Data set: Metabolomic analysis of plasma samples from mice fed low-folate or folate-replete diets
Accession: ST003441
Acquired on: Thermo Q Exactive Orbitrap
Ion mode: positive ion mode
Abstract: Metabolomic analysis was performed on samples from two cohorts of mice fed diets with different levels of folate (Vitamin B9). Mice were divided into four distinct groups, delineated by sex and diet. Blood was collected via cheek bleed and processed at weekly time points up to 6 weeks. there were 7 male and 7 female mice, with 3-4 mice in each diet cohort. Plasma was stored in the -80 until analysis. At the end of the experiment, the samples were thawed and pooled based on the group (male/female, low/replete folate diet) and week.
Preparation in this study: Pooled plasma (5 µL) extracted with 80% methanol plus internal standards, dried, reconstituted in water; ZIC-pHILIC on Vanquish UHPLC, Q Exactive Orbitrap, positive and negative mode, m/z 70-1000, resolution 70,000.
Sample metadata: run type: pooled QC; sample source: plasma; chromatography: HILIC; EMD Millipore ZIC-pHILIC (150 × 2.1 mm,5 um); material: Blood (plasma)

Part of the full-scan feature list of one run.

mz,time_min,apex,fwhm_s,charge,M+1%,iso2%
703.573,1.69,2.6e6,22,1,39,9
701.557,1.69,7.4e5,16,1,47,-
297.082,1.69,6.7e5,13,-,-,-
773.587,1.69,6.3e5,19,1,66,-
763.593,1.69,5.8e5,20,-,-,-
838.627,1.69,4.6e5,19,-,-,-
376.259,1.71,5.0e6,15,1,22,3
84.395,1.71,4.3e5,15,-,-,-
811.666,1.71,4.2e5,27,-,-,-
282.279,1.73,9.6e6,17,1,23,3
85.076,1.73,7.7e5,9,-,-,-
735.572,1.73,5.9e5,22,1,28,-
280.263,1.75,3.8e6,19,1,19,-
149.023,1.75,2.4e6,50,-,-,-
394.289,1.75,1.7e6,16,1,15,-
813.681,1.75,8.2e5,29,-,-,-
263.237,1.75,6.4e5,17,-,-,-
256.263,1.75,5.7e5,17,-,-,-
790.619,1.75,5.5e5,28,1,31,-
125.000,1.77,9.0e5,20,-,-,-
550.388,1.77,6.4e5,20,1,36,-
279.232,1.77,4.3e5,19,-,-,-
538.387,1.77,3.7e5,20,-,-,-
239.164,1.79,1.3e6,10,1,12,-
548.373,1.79,5.4e5,19,-,-,-
185.077,1.79,3.3e5,28,-,-,-
89.060,1.81,1.1e6,25,-,-,-
814.685,1.81,4.0e5,32,-,-,-
526.293,1.81,4.0e5,16,-,-,-
219.195,1.81,3.3e5,19,-,-,-
524.371,1.85,2.7e7,22,1,27,5
568.339,1.85,7.8e6,20,1,36,-
546.356,1.85,3.9e6,20,1,34,-
115.112,1.85,3.3e6,6,1,9,-
280.136,1.85,6.0e5,15,1,23,-
296.258,1.85,5.9e5,19,-,-,-
552.403,1.85,4.1e5,20,-,-,-
163.075,1.85,3.9e5,13,-,-,-
522.356,1.87,1.8e7,20,1,28,-
191.164,1.87,1.6e7,11,1,11,-
544.340,1.87,1.4e7,20,1,29,-
125.071,1.87,2.2e6,16,-,-,-
173.154,1.87,9.9e5,11,1,12,-
237.149,1.87,7.8e5,12,-,-,-
156.138,1.87,5.1e5,11,-,-,-
208.191,1.87,4.9e5,9,-,-,-
478.293,1.87,3.9e5,18,1,30,-
566.321,1.89,3.4e5,22,-,-,-
496.340,1.90,6.2e7,20,1,27,5
520.340,1.90,4.3e7,19,1,27,-
518.322,1.90,1.9e6,21,1,27,-
542.323,1.90,1.6e6,21,1,34,-
510.356,1.90,7.6e5,22,1,27,-
100.076,1.90,3.8e5,12,-,-,-
574.316,1.90,3.3e5,22,-,-,-
298.274,1.90,3.3e5,20,1,27,-
494.324,1.92,1.7e6,18,1,29,-
482.324,1.92,4.7e5,24,1,25,-
149.060,1.92,3.2e5,9,-,-,-
85.076,1.94,3.7e6,6,-,-,-
103.087,1.94,9.4e5,6,-,-,-
98.071,1.94,4.9e5,6,-,-,-
238.099,1.98,3.1e7,14,1,14,32
124.087,1.98,5.2e6,51,-,-,-
496.378,1.98,4.0e5,21,-,-,-
476.306,2.00,4.6e5,11,-,-,-
125.015,2.04,2.5e6,14,1,7,33
149.117,2.04,2.4e6,8,1,8,-
125.071,2.04,2.3e6,6,-,-,-
432.280,2.04,9.1e5,9,1,22,-
131.107,2.04,5.3e5,12,-,-,-
227.084,2.04,4.4e5,13,-,-,-
388.254,2.06,1.3e6,8,1,23,-
226.180,2.08,1.0e7,7,1,13,1
207.057,2.08,3.9e6,14,1,12,33
244.191,2.08,3.4e6,7,1,13,-
585.270,2.08,7.6e5,12,1,37,-
83.060,2.08,6.4e5,138,-,-,-
198.185,2.08,6.2e5,7,-,-,-
180.175,2.08,5.3e5,7,-,-,-
224.084,2.10,1.1e7,12,1,12,35
73.065,2.10,6.9e6,6,1,7,-
344.228,2.10,1.7e6,8,1,15,32
179.062,2.10,9.0e5,15,1,16,38
584.262,2.10,3.5e5,10,-,-,-
200.128,2.10,3.3e5,8,-,-,-
135.102,2.12,1.0e8,6,1,7,1
89.060,2.12,1.4e7,6,1,4,-
117.091,2.12,6.8e6,6,1,6,-
114.091,2.12,6.5e6,6,1,7,-
130.086,2.12,3.6e6,6,1,7,-
152.128,2.12,3.0e6,6,1,5,3
252.069,2.12,9.1e5,8,1,14,-
101.060,2.12,6.7e5,263,-,-,-
327.201,2.12,6.2e5,8,-,-,-
91.075,2.12,3.3e5,6,-,-,-
158.118,2.12,3.2e5,8,-,-,-
254.094,2.14,1.4e6,15,1,15,38
283.175,2.16,2.3e6,5,1,11,-
300.201,2.16,1.7e6,6,1,9,-
212.164,2.16,1.5e6,5,1,15,-
135.096,2.16,5.3e5,7,-,-,-
230.175,2.16,3.9e5,5,-,-,-
253.100,2.16,3.6e5,6,-,-,-
302.196,2.18,3.7e7,5,1,17,2
239.149,2.18,7.3e6,6,1,10,-
248.222,2.18,1.5e6,8,1,15,-
256.175,2.18,1.0e6,5,-,-,-
192.160,2.18,6.1e5,6,-,-,-
188.074,2.18,5.1e5,5,-,-,-
226.144,2.18,4.7e5,5,-,-,-
222.058,2.18,4.4e5,5,-,-,-
216.159,2.18,3.7e5,5,-,-,-
133.086,2.18,3.4e5,14,-,-,-
218.102,2.20,2.5e6,7,-,-,-
239.139,2.20,1.9e6,11,-,-,-
198.149,2.20,1.3e6,5,-,-,-
130.050,2.20,1.1e6,7,-,-,-
414.131,2.20,8.8e5,6,-,-,-
189.114,2.20,6.1e5,21,-,-,-
172.060,2.20,4.4e5,7,-,-,-
240.084,2.20,3.7e5,11,-,-,-
125.071,2.22,3.1e6,11,-,-,-
212.085,2.24,5.0e5,210,-,-,-
118.086,2.26,9.8e5,66,-,-,-
195.123,2.28,2.3e6,16,1,10,-
212.087,2.28,4.0e5,89,-,-,-
171.113,2.30,3.2e6,46,-,-,-
125.071,2.32,3.1e6,36,-,-,-
240.079,2.32,3.0e6,17,1,13,32
95.060,2.34,1.1e6,46,-,-,-
104.071,2.34,7.2e5,43,-,-,-
149.023,2.36,2.1e6,10,-,-,-
221.111,2.38,2.2e6,21,1,14,5
246.206,2.44,9.0e5,23,1,17,-
146.980,2.52,2.0e6,98,-,-,-
149.023,2.54,2.1e6,8,-,-,-
89.060,2.64,1.3e6,21,-,-,-
151.097,2.66,1.0e6,17,-,-,-
194.081,2.66,6.6e5,28,-,-,-
85.076,2.72,1.0e6,4,-,-,-
98.071,2.72,6.0e5,5,-,-,-
103.087,2.72,3.5e5,7,-,-,-
204.087,2.76,3.7e5,34,-,-,-
149.023,2.80,2.0e6,5,-,-,-
202.180,2.87,1.6e7,17,1,12,1
83.060,2.93,5.0e5,30,-,-,-
85.076,2.95,1.8e6,5,-,-,-
112.087,2.95,1.0e6,221,-,-,-
126.103,2.95,6.5e5,76,-,-,-
103.087,2.95,4.2e5,6,-,-,-
104.071,2.97,7.1e5,15,-,-,-
89.060,2.99,1.2e6,19,-,-,-
117.091,2.99,8.0e5,115,-,-,-
123.055,3.01,7.8e6,11,1,8,1
246.170,3.05,4.1e5,25,-,-,-
118.086,3.07,8.8e5,47,-,-,-
146.980,3.09,2.0e6,6,-,-,-
142.123,3.09,7.3e5,11,1,9,-
154.050,3.09,4.0e5,12,-,-,-
114.091,3.11,9.2e5,29,-,-,-
104.071,3.15,7.2e5,7,-,-,-
430.126,3.15,3.7e5,31,1,27,-
153.066,3.17,1.6e6,17,1,7,2
144.982,3.19,5.0e6,115,-,-,-
171.113,3.19,3.0e6,65,-,-,-
170.118,3.19,2.1e6,28,1,11,-
142.123,3.19,7.9e5,10,-,-,-
188.128,3.19,6.1e5,28,1,8,-
239.175,3.19,5.3e5,21,1,18,-
146.980,3.21,2.2e6,27,-,-,-
124.112,3.21,4.9e5,27,-,-,-
104.071,3.23,7.2e5,7,-,-,-
149.023,3.25,2.1e6,7,-,-,-
89.060,3.25,1.1e6,32,-,-,-
125.071,3.27,2.7e6,40,-,-,-
130.086,3.27,1.8e6,12,1,7,-
148.097,3.27,7.9e5,15,1,9,-
104.071,3.33,6.9e5,7,-,-,-
85.076,3.35,3.9e5,4,-,-,-
130.086,3.39,1.3e6,10,-,-,-
106.086,3.43,6.1e5,5,-,-,-
116.071,3.45,9.1e5,6,-,-,-
134.081,3.53,2.7e6,15,1,7,-
149.023,3.53,2.0e6,7,-,-,-
106.086,3.53,8.7e5,10,-,-,-
104.071,3.53,6.6e5,13,-,-,-
116.071,3.55,1.0e6,10,1,6,-
104.071,3.69,6.9e5,10,-,-,-
149.023,3.71,2.0e6,8,-,-,-
232.154,3.71,1.9e6,27,-,-,-
114.091,3.73,8.7e5,11,-,-,-
85.076,3.73,5.5e5,8,-,-,-
95.060,3.79,1.0e6,48,-,-,-
149.023,3.81,1.9e6,8,-,-,-
124.039,3.81,3.2e5,21,1,10,-
146.980,3.86,2.0e6,7,-,-,-
125.071,3.88,2.4e6,15,-,-,-
146.980,3.94,2.1e6,6,-,-,-
149.023,3.94,1.9e6,5,-,-,-
104.071,3.96,6.9e5,11,-,-,-
85.076,4.04,1.2e6,5,-,-,-
268.104,4.04,4.2e5,19,1,12,-
134.060,4.06,5.7e5,13,1,8,-
125.071,4.08,2.5e6,17,-,-,-
156.102,4.10,8.9e5,27,-,-,-
128.107,4.10,3.2e5,28,-,-,-
118.086,4.12,8.0e5,8,-,-,-
149.023,4.14,2.0e6,15,-,-,-
89.060,4.16,1.0e6,23,-,-,-
85.076,4.18,1.1e6,5,-,-,-
114.091,4.18,8.7e5,22,-,-,-
98.071,4.18,3.7e5,5,-,-,-
149.023,4.28,1.9e6,7,-,-,-
85.076,4.28,1.2e6,5,-,-,-
118.086,4.30,8.5e5,16,-,-,-
114.055,4.32,4.6e5,22,-,-,-
89.060,4.34,1.1e6,10,-,-,-
125.071,4.38,2.6e6,17,-,-,-
139.050,4.38,1.2e6,18,1,7,-
149.023,4.46,2.0e6,8,-,-,-
130.050,4.50,1.9e6,12,-,-,-
89.060,4.52,1.1e6,16,-,-,-
85.076,4.54,1.8e6,5,-,-,-
98.071,4.54,5.4e5,5,-,-,-
103.087,4.54,5.1e5,8,-,-,-
151.098,4.54,3.8e5,5,-,-,-
83.060,4.56,5.9e5,93,-,-,-
176.092,4.64,1.7e7,22,1,8,1
130.050,4.64,2.9e6,15,1,5,-
258.170,4.64,1.1e6,13,1,14,-
84.044,4.64,5.6e5,23,-,-,-
159.065,4.64,3.9e5,21,-,-,-
125.071,4.66,2.9e6,27,-,-,-
130.086,4.66,1.5e6,28,-,-,-
220.118,4.66,1.2e6,27,-,-,-
114.066,4.68,7.2e6,15,1,5,-
124.087,4.68,4.2e6,216,-,-,-
146.980,4.70,2.3e6,59,-,-,-
218.139,4.70,1.6e6,25,1,11,-
117.085,4.72,3.6e6,13,-,-,-
89.060,4.72,1.1e6,5,-,-,-
103.955,4.72,3.2e5,206,-,-,-
129.105,4.78,1.2e6,5,-,-,-
85.076,4.80,5.0e5,12,-,-,-
226.082,4.80,4.0e5,17,1,11,-
149.023,4.82,2.0e6,21,-,-,-
89.060,4.82,1.2e6,18,-,-,-
162.076,4.82,7.1e5,18,1,7,-
88.076,4.86,9.2e5,138,1,5,-
158.118,4.96,8.9e5,21,-,-,-
114.066,4.96,6.6e5,8,-,-,-
166.086,4.98,1.7e7,21,1,10,-
120.081,4.98,1.5e7,21,1,9,-
125.071,5.02,2.9e6,22,-,-,-
176.114,5.04,8.2e6,21,-,-,-
175.110,5.04,5.9e5,21,-,-,-
212.106,5.04,4.3e5,198,-,-,-
118.065,5.04,3.8e5,24,1,13,-
149.060,5.04,3.3e5,25,1,12,-
129.105,5.06,7.7e6,21,-,-,-
128.101,5.06,5.9e5,19,-,-,-
168.069,5.08,6.7e5,45,1,6,-
89.060,5.12,1.0e6,6,-,-,-
117.091,5.15,7.3e5,90,-,-,-
104.071,5.15,6.8e5,30,-,-,-
85.076,5.17,3.6e5,13,-,-,-
120.102,5.19,5.0e5,11,-,-,-
83.060,5.23,5.5e5,219,-,-,-
142.086,5.27,4.4e5,31,-,-,-
88.076,5.29,8.0e5,22,-,-,-
114.091,5.31,8.5e5,34,-,-,-
112.051,5.31,8.2e5,7,-,-,-
104.071,5.33,8.0e5,10,-,-,-
125.071,5.35,2.9e6,25,-,-,-
149.023,5.35,2.1e6,22,-,-,-
146.980,5.37,2.4e6,29,-,-,-
112.051,5.37,9.0e5,11,1,6,16
171.113,5.39,3.3e6,102,-,-,-
118.086,5.39,1.0e6,42,-,-,-
137.046,5.39,8.6e5,16,1,5,-
104.071,5.39,7.7e5,8,-,-,-
132.102,5.45,1.3e6,5,-,-,-
149.023,5.49,1.9e6,10,-,-,-
118.086,5.53,1.0e6,8,-,-,-
102.066,5.59,3.3e5,13,-,-,-
86.096,5.61,4.4e6,12,-,-,-
115.112,5.61,6.3e5,925,-,-,-
114.091,5.63,9.5e5,12,-,-,-
101.060,5.63,6.5e5,19,-,-,-
144.102,5.65,2.8e6,16,1,7,-
139.119,5.65,2.1e6,7,-,-,-
149.023,5.71,1.8e6,7,-,-,-
76.076,5.71,4.6e5,5,-,-,-
85.076,5.71,3.3e5,5,-,-,-
125.071,5.73,2.9e6,12,-,-,-
92.110,5.73,1.1e6,10,-,-,-
132.102,5.75,1.3e7,18,1,7,-
86.096,5.75,5.8e6,14,1,6,-
118.086,5.75,1.4e6,15,-,-,-
95.060,5.75,1.2e6,61,-,-,-
139.119,5.77,2.8e6,12,-,-,-
89.060,5.81,1.1e6,23,-,-,-
146.980,5.83,2.4e6,10,-,-,-
88.076,5.83,8.5e5,15,-,-,-
76.076,5.85,2.2e6,10,1,5,-
104.071,5.85,8.2e5,14,-,-,-
171.113,5.91,3.4e6,29,-,-,-
76.076,5.91,2.4e6,10,1,5,-
257.149,5.91,3.2e5,156,-,-,-
104.071,5.95,8.6e5,17,-,-,-
202.119,5.95,3.7e5,18,-,-,-
204.123,5.97,3.0e7,18,1,10,1
95.060,6.01,1.2e6,4,-,-,-
162.076,6.03,2.6e6,16,1,7,-
86.096,6.05,5.5e6,8,-,-,-
125.071,6.05,2.9e6,6,-,-,-
119.090,6.05,1.0e6,5,-,-,-
130.050,6.05,5.0e5,18,-,-,-
146.980,6.07,2.5e6,13,-,-,-
149.023,6.07,2.0e6,729,-,-,-
89.060,6.07,1.0e6,13,-,-,-
139.119,6.09,3.4e6,7,-,-,-
124.087,6.09,2.8e6,26,-,-,-
92.110,6.11,1.7e6,10,-,-,-
88.076,6.11,8.2e5,16,-,-,-
86.096,6.13,6.4e6,7,1,5,-
144.982,6.13,5.9e6,216,-,-,-
73.065,6.13,1.1e6,280,-,-,-
118.082,6.15,3.2e5,7,-,-,-
125.071,6.17,2.9e6,31,-,-,-
291.070,6.17,2.4e6,17,1,9,-
137.046,6.19,1.1e7,17,-,-,-
119.090,6.19,3.0e6,14,1,3,-
307.044,6.19,9.2e5,17,1,13,8
118.086,6.21,5.4e7,14,1,0,-
269.088,6.21,1.2e6,18,1,12,-
112.087,6.21,9.8e5,54,-,-,-
104.071,6.21,8.0e5,6,-,-,-
146.980,6.23,2.6e6,8,-,-,-
198.087,6.23,7.4e5,17,1,15,-
212.084,6.23,7.1e5,42,-,-,-
248.149,6.29,3.5e5,19,-,-,-
146.980,6.31,2.5e6,12,-,-,-
95.060,6.31,1.3e6,44,-,-,-
89.060,6.31,1.0e6,16,-,-,-
88.076,6.33,8.5e5,34,-,-,-
150.058,6.39,1.4e7,14,1,6,5
133.032,6.39,6.5e6,14,1,6,5
156.072,6.39,6.0e6,16,-,-,-
138.049,6.39,2.9e6,13,-,-,-
104.053,6.39,1.6e6,16,1,5,4
146.060,6.39,1.5e6,10,-,-,-
164.092,6.39,1.3e6,14,1,6,-
141.066,6.39,1.2e6,14,1,8,15
123.055,6.39,6.9e5,16,1,7,-
109.063,6.39,6.3e5,14,-,-,-
227.079,6.41,1.2e6,14,1,12,-
144.081,6.41,8.4e5,18,-,-,-
249.061,6.41,4.9e5,16,1,17,-
243.053,6.41,4.3e5,14,1,18,-
159.092,6.43,8.0e5,19,-,-,-
400.244,6.43,3.3e5,103,-,-,-
188.071,6.45,2.8e7,19,1,12,1
205.097,6.45,1.3e7,18,1,12,1
118.065,6.45,6.4e5,19,1,10,-
132.081,6.45,5.2e5,20,-,-,-
213.095,6.45,4.7e5,49,-,-,-
170.060,6.47,3.5e5,17,-,-,-
124.087,6.49,2.3e6,19,-,-,-
104.071,6.55,9.4e5,18,-,-,-
138.055,6.57,1.5e6,16,-,-,-
146.980,6.59,2.7e6,41,1,4,-
112.051,6.65,7.8e5,6,-,-,-
89.060,6.71,1.0e6,20,-,-,-
244.093,6.71,4.8e5,13,1,10,-
118.086,6.75,1.9e6,19,-,-,-
103.955,6.75,4.0e5,136,-,-,-
121.966,6.75,3.8e5,381,-,-,-
233.915,6.77,1.3e6,204,-,-,-
124.087,6.85,2.1e6,8,-,-,-
139.050,6.87,2.2e7,12,1,6,-
121.040,6.87,7.1e5,13,-,-,-
405.199,6.87,3.5e5,40,1,32,-
171.113,6.89,4.3e6,77,1,9,-
125.071,6.89,2.6e6,22,-,-,-
118.123,6.89,1.3e6,13,-,-,-
235.913,6.89,1.2e6,210,-,-,-
89.060,6.89,9.6e5,10,-,-,-
155.107,6.89,3.9e5,442,-,-,-
130.086,6.95,7.2e5,11,-,-,-
267.059,6.97,7.7e5,14,1,9,-
187.058,6.97,3.6e5,12,-,-,-
148.097,6.99,4.0e5,14,-,-,-
157.061,7.01,6.4e5,13,1,9,-
104.071,7.03,4.0e6,13,1,5,-
261.144,7.05,5.3e5,17,-,-,-
130.086,7.11,2.5e6,14,-,-,-
112.087,7.11,9.8e5,161,-,-,-
212.103,7.13,7.4e5,29,-,-,-
